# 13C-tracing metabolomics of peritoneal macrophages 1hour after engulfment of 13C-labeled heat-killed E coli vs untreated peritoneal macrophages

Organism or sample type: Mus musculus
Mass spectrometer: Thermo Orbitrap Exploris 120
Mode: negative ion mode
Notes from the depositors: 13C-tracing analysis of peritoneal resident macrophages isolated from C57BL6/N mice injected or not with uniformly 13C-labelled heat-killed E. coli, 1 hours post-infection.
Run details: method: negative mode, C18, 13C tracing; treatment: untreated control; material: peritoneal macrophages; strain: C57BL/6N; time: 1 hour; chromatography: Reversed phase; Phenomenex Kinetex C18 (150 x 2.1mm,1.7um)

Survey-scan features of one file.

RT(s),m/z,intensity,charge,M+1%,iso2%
104,255.088,4.7e5,1,15,-
104,360.239,1.6e5,-,-,-
104,503.214,1.2e5,-,-,-
104,182.010,4.7e5,-,-,-
104,157.087,3.6e5,-,-,-
104,153.092,2.3e5,-,-,-
104,187.008,1.3e5,-,-,-
104,111.082,8.9e4,-,-,-
105,192.049,1.0e6,-,-,-
105,361.150,6.0e5,1,18,-
105,213.113,3.9e5,-,-,-
105,231.160,2.9e5,-,-,-
105,231.124,2.1e5,-,-,-
105,219.087,2.0e5,-,-,-
105,275.150,8.0e5,1,16,19
105,183.103,3.8e5,-,-,-
105,295.122,3.4e5,-,-,-
105,249.032,2.7e5,-,-,-
105,205.145,1.3e5,-,-,-
105,485.203,1.1e5,-,-,-
105,337.106,1.0e5,-,-,-
105,411.166,1.0e5,-,-,-
105,367.176,9.5e4,-,-,-
105,469.208,9.1e4,-,-,-
105,427.161,8.2e4,-,-,-
105,243.160,7.7e5,-,-,-
105,214.145,3.8e5,-,-,-
105,364.125,1.8e5,-,-,-
105,263.150,1.6e5,-,-,-
105,353.160,1.4e5,-,-,-
105,455.193,1.1e5,-,-,-
105,425.182,9.3e4,-,-,-
105,529.229,9.3e4,-,-,-
105,511.219,8.9e4,-,-,-
105,517.229,8.5e4,-,-,-
105,347.135,4.2e5,1,16,-
105,165.056,3.7e5,-,-,-
105,211.134,3.0e5,-,-,-
105,333.119,2.7e5,-,-,-
105,189.113,2.6e5,-,-,-
105,277.129,2.5e5,-,-,-
105,203.129,2.2e5,-,-,-
105,101.061,2.0e5,-,-,-
105,227.057,1.5e5,-,-,-
105,397.187,1.4e5,-,-,-
105,339.181,1.4e5,-,-,-
105,217.072,1.3e5,-,-,-
105,411.203,1.2e5,-,-,-
105,410.167,1.2e5,-,-,-
105,396.188,1.1e5,-,-,-
105,513.234,9.6e4,-,-,-
105,501.271,8.8e4,-,-,-
105,529.265,8.6e4,-,-,-
105,499.219,8.2e4,-,-,-
106,217.108,1.0e6,1,10,-
106,234.064,6.4e5,-,-,-
106,239.129,5.7e5,-,-,-
106,333.192,4.5e5,1,16,-
106,350.109,3.8e5,-,-,-
106,323.090,2.8e5,-,-,-
106,210.041,2.5e5,-,-,-
106,381.132,2.4e5,-,-,-
106,263.114,2.2e5,-,-,-
106,195.139,1.1e5,-,-,-
106,96.960,1.1e5,-,-,-
106,405.050,1.0e5,-,-,-
106,455.229,9.5e4,-,-,-
106,543.282,9.3e4,-,-,-
106,300.153,8.4e4,-,-,-
106,408.151,4.0e5,-,-,-
106,231.087,3.6e5,-,-,-
106,168.067,2.1e5,-,-,-
106,293.107,1.7e5,-,-,-
106,463.092,1.4e5,-,-,-
106,531.245,1.2e5,-,-,-
106,325.087,1.2e5,-,-,-
106,245.139,8.3e5,1,15,-
106,483.152,4.5e5,-,-,-
106,242.070,2.6e5,-,-,-
106,321.111,1.7e5,-,-,-
106,321.192,1.6e5,-,-,-
106,244.127,1.6e5,-,-,-
106,391.161,1.5e5,-,-,-
106,369.132,1.3e5,-,-,-
106,349.150,1.1e5,-,-,-
106,157.069,1.0e5,-,-,-
106,237.077,9.9e4,-,-,-
107,149.061,9.7e5,-,-,-
107,201.113,7.6e5,-,-,-
107,261.134,6.9e5,1,14,-
107,189.077,5.0e5,-,-,-
107,247.072,4.5e5,-,-,-
107,359.135,4.3e5,1,23,-
107,253.047,3.4e5,-,-,-
107,247.119,2.9e5,-,-,-
107,466.193,1.6e5,-,-,-
107,261.171,1.6e5,-,-,-
107,514.325,1.4e5,-,-,-
107,439.174,1.1e5,-,-,-
107,547.113,1.0e5,-,-,-
107,392.120,8.4e4,-,-,-
107,333.156,9.7e5,1,17,-
107,229.145,9.0e5,1,14,-
107,519.149,6.1e5,1,30,-
107,261.098,3.9e5,-,-,-
107,163.076,1.9e5,-,-,-
107,396.151,1.8e5,-,-,-
107,247.082,1.7e5,-,-,-
107,263.186,1.6e5,-,-,-
107,510.183,1.5e5,-,-,-
107,97.030,1.3e5,-,-,-
107,184.002,1.2e5,-,-,-
107,383.207,1.0e5,-,-,-
107,146.035,9.3e4,-,-,-
107,194.049,8.8e4,-,-,-
107,375.166,9.6e5,-,-,-
107,115.076,7.7e5,-,-,-
107,305.124,6.3e5,-,-,-
107,228.161,5.6e5,-,-,-
107,271.155,4.8e5,-,-,-
107,391.197,4.2e5,1,31,-
107,181.087,3.9e5,-,-,-
107,243.087,3.5e5,-,-,-
107,268.983,3.2e5,-,-,-
107,167.071,2.6e5,-,-,-
107,511.183,2.3e5,-,-,-
107,405.177,2.2e5,-,-,-
107,380.051,2.0e5,-,-,-
107,391.234,1.8e5,-,-,-
107,175.080,1.3e5,-,-,-
107,351.122,1.1e5,-,-,-
107,393.132,1.0e5,-,-,-
107,365.137,5.3e5,-,-,-
107,392.156,5.1e5,-,-,-
107,242.111,2.7e5,-,-,-
107,379.153,2.4e5,-,-,-
107,311.113,2.3e5,-,-,-
107,334.114,1.9e5,-,-,-
107,297.098,1.9e5,-,-,-
107,141.092,1.7e5,-,-,-
107,422.167,1.4e5,-,-,-
107,367.134,1.3e5,-,-,-
107,161.046,1.3e5,-,-,-
107,209.085,1.0e5,-,-,-
107,309.111,8.5e4,-,-,-
108,262.096,4.0e5,-,-,-
108,307.096,3.2e5,-,-,-
108,406.172,2.9e5,-,-,-
108,353.032,1.8e5,-,-,-
108,348.130,1.5e5,-,-,-
108,199.061,1.2e5,-,-,-
108,309.093,1.2e5,-,-,-
108,235.137,1.1e5,-,-,-
108,343.176,8.5e5,-,-,-
108,225.113,6.2e5,-,-,-
108,329.124,5.4e5,1,18,-
108,303.109,4.8e5,-,-,-
108,89.024,3.6e5,-,-,-
108,498.290,3.3e5,-,-,-
108,300.044,3.2e5,-,-,-
108,137.061,2.2e5,-,-,-
108,169.051,2.1e5,-,-,-
108,376.169,1.9e5,-,-,-
108,349.106,1.2e5,-,-,-
108,461.112,1.1e5,-,-,-
108,377.182,9.7e5,1,23,-
108,363.166,9.0e5,1,18,-
108,319.176,8.3e5,1,20,-
108,300.098,7.7e5,-,-,-
108,301.096,6.8e5,-,-,-
108,197.082,4.3e5,-,-,-
108,423.179,4.2e5,1,33,-
108,447.224,3.5e5,-,-,-
108,287.080,3.0e5,-,-,-
108,145.051,3.0e5,-,-,-
108,380.156,2.7e5,-,-,-
108,505.139,2.4e5,-,-,-
108,291.145,2.2e5,-,-,-
108,450.162,2.1e5,-,-,-
108,73.029,2.1e5,-,-,-
108,420.151,1.9e5,-,-,-
108,142.020,1.7e5,-,-,-
108,306.164,1.7e5,-,-,-
108,242.078,1.6e5,-,-,-
108,377.022,1.6e5,-,-,-
108,307.140,1.5e5,-,-,-
108,376.125,1.2e5,-,-,-
108,524.235,1.0e5,-,-,-
108,450.198,7.0e5,1,20,-
108,302.073,6.0e5,-,-,-
108,339.003,4.2e5,-,-,-
108,389.145,3.5e5,-,-,-
108,353.137,3.1e5,-,-,-
108,111.045,2.0e5,-,-,-
108,276.054,1.9e5,-,-,-
108,378.141,1.6e5,-,-,-
108,320.099,1.4e5,-,-,-
108,381.048,1.2e5,-,-,-
108,156.075,1.1e5,-,-,-
108,141.056,1.0e5,-,-,-
